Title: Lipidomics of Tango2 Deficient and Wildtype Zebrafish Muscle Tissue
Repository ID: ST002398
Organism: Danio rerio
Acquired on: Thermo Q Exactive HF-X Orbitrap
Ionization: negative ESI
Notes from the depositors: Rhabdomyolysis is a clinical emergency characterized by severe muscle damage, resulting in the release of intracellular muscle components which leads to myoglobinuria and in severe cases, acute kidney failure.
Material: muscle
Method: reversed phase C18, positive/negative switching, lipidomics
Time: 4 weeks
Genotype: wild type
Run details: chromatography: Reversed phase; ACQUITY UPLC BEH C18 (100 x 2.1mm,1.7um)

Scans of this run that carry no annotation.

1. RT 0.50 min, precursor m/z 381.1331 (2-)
52.150 3
60.687 7
96.959 10
113.261 3
118.055 4
154.053 9
205.845 3
208.075 12
216.415 30
240.065 7
247.393 3
320.998 3
340.987 6
381.134 100
388.668 3

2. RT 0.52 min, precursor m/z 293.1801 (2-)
60.921 4
96.959 56
164.835 3
272.996 3
293.180 100

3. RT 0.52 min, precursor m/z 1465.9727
135.372 27
153.331 26
219.020 100

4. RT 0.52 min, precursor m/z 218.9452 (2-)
61.988 19
127.869 35
128.870 31
129.867 100
160.842 75
161.856 25
170.987 20
174.990 73
175.037 28
178.992 14
184.876 32
198.982 28
199.000 19
201.835 59
201.879 18
202.887 27
217.427 14

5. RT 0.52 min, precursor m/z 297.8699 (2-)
60.595 5
112.985 7
125.872 6
203.875 7
218.050 15
219.846 36
242.919 5
246.869 23
260.885 22
261.893 100
297.869 4

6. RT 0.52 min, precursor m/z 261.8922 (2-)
160.842 7
202.887 9
210.892 8
218.028 7
218.054 8
219.846 100
219.870 5
220.853 11
223.840 44
224.908 10
225.836 6
228.903 25
242.919 20
246.869 43
261.893 53
279.858 15

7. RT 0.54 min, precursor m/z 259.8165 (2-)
218.685 5
221.843 100
223.839 62

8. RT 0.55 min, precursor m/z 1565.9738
145.291 23
218.356 21
219.030 100
249.324 22
434.666 23
674.371 20
817.180 24

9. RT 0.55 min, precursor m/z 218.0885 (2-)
127.870 100
128.878 8
159.860 28
172.867 4

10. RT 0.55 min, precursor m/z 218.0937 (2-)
127.870 100
128.878 7
159.860 27
172.867 4
181.897 4

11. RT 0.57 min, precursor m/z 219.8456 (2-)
129.867 3
160.842 3
161.857 1
184.877 1
201.835 2
201.880 1
202.887 2
219.846 100

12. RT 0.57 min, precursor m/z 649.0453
193.828 1
213.015 3
215.191 22
216.030 1
301.705 3
347.012 3
435.023 20
483.095 1
521.021 3
629.042 2
649.046 100

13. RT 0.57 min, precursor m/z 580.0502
50.022 1
60.914 2
70.087 1
196.118 1
238.918 1
297.112 1
367.035 9
440.681 1
491.046 1
530.250 1
559.037 2
560.045 2
580.051 100

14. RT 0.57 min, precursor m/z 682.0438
59.958 6
100.053 5
143.011 17
213.014 37
218.997 7
219.023 13
229.008 5
305.277 5
343.136 4
343.188 5
453.034 100
650.055 10
682.044 45

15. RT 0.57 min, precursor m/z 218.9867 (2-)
60.562 11
61.987 11
127.869 34
128.870 17
129.867 75
160.842 53
161.856 19
166.865 9
170.987 12
174.990 41
175.037 13
184.877 16
198.981 13
199.000 15
201.834 42
201.880 16
202.888 16
218.987 100

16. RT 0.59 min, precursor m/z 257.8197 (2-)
219.845 47
221.842 100

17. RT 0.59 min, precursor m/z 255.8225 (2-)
219.845 100

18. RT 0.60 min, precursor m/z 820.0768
60.911 45
60.914 16
66.066 18
138.930 14
174.879 18
238.128 16
308.385 17
347.081 15
406.877 19
429.803 19
820.074 100

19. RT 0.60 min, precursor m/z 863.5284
144.023 28
202.136 32
213.015 63
219.018 63
219.043 100
347.009 34
465.505 30

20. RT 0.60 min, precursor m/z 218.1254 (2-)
127.869 100
128.878 8
159.860 29
172.868 4
181.897 5

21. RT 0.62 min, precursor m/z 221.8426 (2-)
162.839 4
176.837 2
184.876 1
186.873 1
201.879 1
202.887 1
203.831 1
203.875 1
204.884 1
215.043 1
215.070 2
219.846 1
221.843 100
239.853 1

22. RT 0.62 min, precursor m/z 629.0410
60.916 3
86.895 2
609.027 3
629.040 100

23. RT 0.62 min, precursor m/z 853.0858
60.910 34
60.913 43
67.087 23
184.181 22
227.052 26
301.706 49
435.025 23
702.836 38
853.087 100

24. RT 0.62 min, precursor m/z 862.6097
116.978 45
208.824 41
213.014 100
214.009 41
248.231 44
330.804 53
338.850 52

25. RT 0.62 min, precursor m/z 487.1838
73.040 81
85.040 7
173.058 9
219.815 5
259.107 100
386.376 6
428.793 5
487.182 59

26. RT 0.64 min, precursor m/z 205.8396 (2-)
125.872 100
157.863 28
160.842 29
161.850 28

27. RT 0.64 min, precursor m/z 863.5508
60.912 47
60.915 84
101.044 47
213.015 87
324.653 50
372.753 50
633.749 59
702.396 100
820.405 48

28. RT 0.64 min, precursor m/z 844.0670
60.615 51
217.596 27
217.621 100

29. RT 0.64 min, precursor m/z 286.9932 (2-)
60.613 4
65.393 3
75.577 2
78.315 2
80.231 2
82.475 3
103.003 3
193.140 3
193.465 3
217.608 16
218.986 3
226.994 5
236.994 6
247.001 3
262.472 3
266.984 18
286.993 100
306.018 3

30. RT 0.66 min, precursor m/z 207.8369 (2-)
125.872 54
127.870 100
157.863 15
159.860 31
162.839 42
163.847 42
207.837 6

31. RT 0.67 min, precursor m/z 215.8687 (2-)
125.872 100
126.880 8
157.863 28
170.870 4

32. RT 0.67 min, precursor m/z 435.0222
55.939 1
60.920 2
60.923 1
81.078 1
165.861 1
186.142 1
301.709 2
327.006 2
347.013 2
415.013 2
435.023 100

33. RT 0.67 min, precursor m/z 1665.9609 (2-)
143.850 13
217.411 100
229.994 14
268.375 14
312.326 13
381.556 16
426.560 14
450.119 14
1362.215 15

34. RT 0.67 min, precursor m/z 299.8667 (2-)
60.623 7
60.766 4
68.995 8
112.985 31
125.873 4
127.869 7
162.838 6
170.888 4
217.400 29
219.845 23
221.843 44
234.901 4
246.870 11
248.867 20
260.885 11
261.893 51
262.882 31
263.890 100

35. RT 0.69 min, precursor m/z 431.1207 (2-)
57.009 8
60.563 10
91.401 4
160.841 7
173.058 41
187.098 6
199.037 70
219.007 18
231.011 7
231.075 100
358.563 4
390.991 8
411.005 14
431.122 19

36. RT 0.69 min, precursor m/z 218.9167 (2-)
60.689 15
61.987 19
127.870 40
128.870 31
129.867 100
160.841 92
161.857 20
170.987 26
174.990 92
175.037 24
178.992 22
184.876 28
198.982 39
199.000 19
201.834 65
201.879 30
202.887 27
216.411 46
216.437 41

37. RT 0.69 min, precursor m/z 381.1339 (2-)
60.827 3
60.914 7
78.410 3
78.780 3
92.995 3
95.434 3
96.959 10
154.054 9
208.076 11
240.066 11
247.495 3
257.109 3
286.172 4
340.989 4
381.134 100

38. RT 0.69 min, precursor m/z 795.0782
72.004 22
107.887 24
115.007 25
218.871 50
218.898 91
301.699 39
542.416 27
795.077 100

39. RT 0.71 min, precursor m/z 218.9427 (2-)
60.594 17
61.987 18
127.869 35
128.870 39
129.867 100
159.860 17
160.842 86
161.857 32
170.988 20
174.990 79
178.994 21
184.876 38
198.982 33
199.000 26
201.835 36
201.879 30
202.888 26

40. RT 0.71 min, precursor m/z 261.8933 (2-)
160.842 7
184.876 4
202.887 7
210.893 10
219.331 6
219.356 5
219.845 100
220.854 9
223.840 50
224.908 9
225.837 4
228.903 22
242.919 23
246.869 44
261.893 59
279.858 11

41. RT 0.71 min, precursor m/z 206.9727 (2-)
75.002 6
118.992 52
125.872 36
127.870 59
157.863 8
159.860 15
162.839 25
162.982 100
163.846 27
206.972 29

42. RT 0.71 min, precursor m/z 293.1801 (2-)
96.959 58
219.050 4
252.989 3
293.180 100

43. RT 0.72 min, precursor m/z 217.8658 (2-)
127.869 100
128.878 8
159.860 27
181.897 5

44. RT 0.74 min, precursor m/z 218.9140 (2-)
60.918 20
61.987 23
127.869 48
128.870 24
129.867 83
135.024 16
160.842 74
161.856 28
170.987 25
174.990 100
175.036 22
178.993 27
184.877 26
198.982 36
199.000 31
201.835 48
201.880 31
202.887 39

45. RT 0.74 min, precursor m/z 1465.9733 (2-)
102.572 44
103.414 40
106.564 42
145.005 47
165.035 49
251.176 47
301.649 100
303.140 48
417.465 48
429.823 45
445.059 41
701.950 55
708.732 60
708.919 64
1269.784 56
1305.949 58
1439.940 55

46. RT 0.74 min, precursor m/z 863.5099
60.921 64
213.014 34
323.855 28
381.048 25
710.408 100
740.835 31
792.008 34

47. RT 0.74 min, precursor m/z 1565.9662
124.735 21
213.077 20
218.703 100
301.695 26
410.153 24
482.716 27

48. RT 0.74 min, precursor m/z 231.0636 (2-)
99.925 9
100.933 5
115.920 8
116.928 9
127.870 31
128.877 6
132.867 38
140.960 18
143.951 6
147.061 5
156.955 22
159.042 42
159.859 10
167.067 25
175.941 13
181.897 22
182.898 6
184.950 97
187.074 8
187.942 7
190.993 8
202.887 7
202.961 5
204.884 6
210.981 6
211.001 6
218.686 10
231.064 100

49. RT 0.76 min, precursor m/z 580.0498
60.915 3
128.847 1
137.123 1
146.132 1
367.036 8
491.048 2
560.042 2
580.050 100

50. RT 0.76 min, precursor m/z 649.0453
60.912 2
60.915 4
151.953 2
213.015 3
315.930 2
347.008 3
367.020 2
387.022 2
435.023 19
537.096 2
580.053 2
629.037 4
649.046 100

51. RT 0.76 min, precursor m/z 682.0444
109.984 4
143.011 17
213.014 36
218.747 14
218.772 8
229.009 7
453.034 100
650.053 8
682.044 38
